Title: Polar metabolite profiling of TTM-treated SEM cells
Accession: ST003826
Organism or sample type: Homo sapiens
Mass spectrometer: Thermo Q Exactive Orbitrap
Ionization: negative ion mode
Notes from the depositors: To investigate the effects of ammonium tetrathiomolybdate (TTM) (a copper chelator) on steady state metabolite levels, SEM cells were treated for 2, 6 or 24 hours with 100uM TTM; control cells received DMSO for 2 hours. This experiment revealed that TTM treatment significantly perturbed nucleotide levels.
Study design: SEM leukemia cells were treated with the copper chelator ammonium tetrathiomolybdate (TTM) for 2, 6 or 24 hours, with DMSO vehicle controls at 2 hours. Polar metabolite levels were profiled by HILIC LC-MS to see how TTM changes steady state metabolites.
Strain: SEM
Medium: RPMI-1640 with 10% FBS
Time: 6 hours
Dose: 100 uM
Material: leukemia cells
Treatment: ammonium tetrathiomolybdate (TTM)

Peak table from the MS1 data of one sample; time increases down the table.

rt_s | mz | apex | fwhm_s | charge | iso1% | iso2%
609 | 429.067 | 2.2e5 | 7 | - | - | -
611 | 341.072 | 1.6e6 | 25 | - | - | -
611 | 307.030 | 5.8e5 | 27 | - | - | -
611 | 431.082 | 2.4e5 | 36 | - | - | -
611 | 146.024 | 2.1e5 | 24 | - | - | -
612 | 189.040 | 1.8e6 | 13 | - | - | -
612 | 380.064 | 1.5e6 | 10 | 1 | 27 | -
612 | 111.008 | 8.6e5 | 13 | - | - | -
612 | 379.069 | 6.0e5 | 12 | - | - | -
612 | 351.073 | 5.4e5 | 31 | - | - | -
612 | 341.051 | 3.7e5 | 24 | - | - | -
612 | 433.061 | 3.2e5 | 35 | - | - | -
612 | 227.201 | 2.5e5 | 18 | - | - | -
612 | 277.020 | 2.3e5 | 17 | - | - | -
612 | 331.030 | 2.2e5 | 15 | - | - | -
612 | 295.046 | 2.2e5 | 7 | - | - | -
612 | 394.099 | 2.1e5 | 29 | - | - | -
613 | 177.040 | 3.4e6 | 23 | 1 | 8 | -
613 | 339.057 | 6.6e5 | 28 | - | - | -
613 | 377.012 | 3.6e5 | 13 | - | - | -
613 | 163.032 | 3.6e5 | 12 | - | - | -
615 | 384.057 | 3.0e6 | 20 | 1 | 18 | -
615 | 444.058 | 7.9e5 | 17 | - | - | -
615 | 243.014 | 6.1e5 | 17 | - | - | -
615 | 407.027 | 4.9e5 | 8 | - | - | -
616 | 327.082 | 4.4e5 | 17 | - | - | -
616 | 393.048 | 4.1e5 | 21 | - | - | -
616 | 481.063 | 3.0e5 | 14 | - | - | -
616 | 169.007 | 2.1e5 | 8 | - | - | -
617 | 101.024 | 2.2e6 | 17 | - | - | -
617 | 350.041 | 2.2e6 | 5 | - | - | -
617 | 306.051 | 2.1e6 | 8 | - | - | -
617 | 295.885 | 1.6e6 | 5 | - | - | -
617 | 321.027 | 1.3e6 | 5 | - | - | -
617 | 297.882 | 1.1e6 | 5 | - | - | -
617 | 259.984 | 9.5e5 | 8 | - | - | -
617 | 276.987 | 8.8e5 | 5 | - | - | -
617 | 602.986 | 8.7e5 | 6 | - | - | -
617 | 380.052 | 8.5e5 | 6 | - | - | -
617 | 308.981 | 8.4e5 | 5 | - | - | -
617 | 138.986 | 7.8e5 | 8 | - | - | -
617 | 394.991 | 5.3e5 | 25 | - | - | -
617 | 350.090 | 4.5e5 | 24 | - | - | -
617 | 201.051 | 4.4e5 | 22 | - | - | -
617 | 260.992 | 3.8e5 | 21 | - | - | -
617 | 365.993 | 2.8e5 | 16 | - | - | -
617 | 189.021 | 2.3e5 | 22 | - | - | -
617 | 110.991 | 2.1e5 | 28 | - | - | -
618 | 100.985 | 3.3e5 | 98 | - | - | -
618 | 215.067 | 2.6e5 | 10 | - | - | -
619 | 437.018 | 2.6e6 | 13 | 1 | 14 | -
619 | 228.996 | 1.7e6 | 15 | - | - | -
619 | 282.082 | 1.0e6 | 17 | - | - | -
619 | 598.102 | 8.9e5 | 10 | - | - | -
619 | 163.018 | 5.7e5 | 25 | - | - | -
619 | 459.000 | 5.1e5 | 14 | - | - | -
619 | 452.993 | 2.9e5 | 12 | - | - | -
619 | 390.080 | 2.6e5 | 8 | - | - | -
619 | 620.085 | 2.6e5 | 9 | - | - | -
620 | 118.998 | 7.8e5 | 19 | - | - | -
620 | 497.058 | 2.7e5 | 14 | - | - | -
620 | 235.170 | 2.0e5 | 13 | - | - | -
622 | 438.981 | 5.1e5 | 13 | - | - | -
622 | 310.988 | 4.4e5 | 16 | - | - | -
622 | 207.024 | 4.2e5 | 14 | - | - | -
622 | 456.992 | 3.8e5 | 14 | - | - | -
622 | 534.969 | 3.2e5 | 12 | - | - | -
622 | 244.970 | 2.6e5 | 13 | - | - | -
622 | 77.013 | 2.1e5 | 12 | - | - | -
623 | 245.971 | 1.9e6 | 17 | - | - | -
623 | 326.080 | 1.6e6 | 19 | - | - | -
623 | 312.093 | 8.8e5 | 23 | - | - | -
623 | 118.051 | 8.7e5 | 14 | - | - | -
623 | 163.031 | 4.1e5 | 9 | - | - | -
623 | 499.056 | 3.8e5 | 12 | - | - | -
623 | 507.042 | 3.6e5 | 14 | - | - | -
623 | 229.011 | 2.2e5 | 15 | - | - | -
623 | 294.179 | 2.1e5 | 9 | - | - | -
623 | 509.058 | 2.0e5 | 12 | - | - | -
624 | 233.030 | 2.2e6 | 57 | - | - | -
624 | 260.040 | 2.0e6 | 20 | 1 | 9 | -
624 | 419.046 | 9.6e5 | 14 | - | - | -
624 | 413.057 | 5.9e5 | 9 | - | - | -
624 | 480.981 | 3.6e5 | 22 | - | - | -
624 | 501.072 | 3.2e5 | 16 | - | - | -
624 | 210.004 | 2.9e5 | 29 | - | - | -
624 | 118.004 | 2.6e5 | 29 | - | - | -
624 | 172.025 | 2.6e5 | 20 | - | - | -
624 | 406.099 | 2.4e5 | 19 | - | - | -
624 | 326.925 | 2.4e5 | 27 | - | - | -
624 | 453.993 | 2.1e5 | 9 | - | - | -
624 | 154.981 | 2.1e5 | 13 | - | - | -
624 | 139.023 | 2.1e5 | 15 | - | - | -
624 | 443.064 | 2.0e5 | 16 | - | - | -
625 | 251.040 | 2.4e6 | 36 | - | - | -
625 | 127.040 | 6.0e5 | 34 | - | - | -
625 | 140.011 | 4.6e5 | 23 | - | - | -
625 | 261.108 | 4.1e5 | 9 | - | - | -
626 | 97.029 | 7.0e5 | 12 | - | - | -
626 | 169.087 | 2.1e5 | 19 | - | - | -
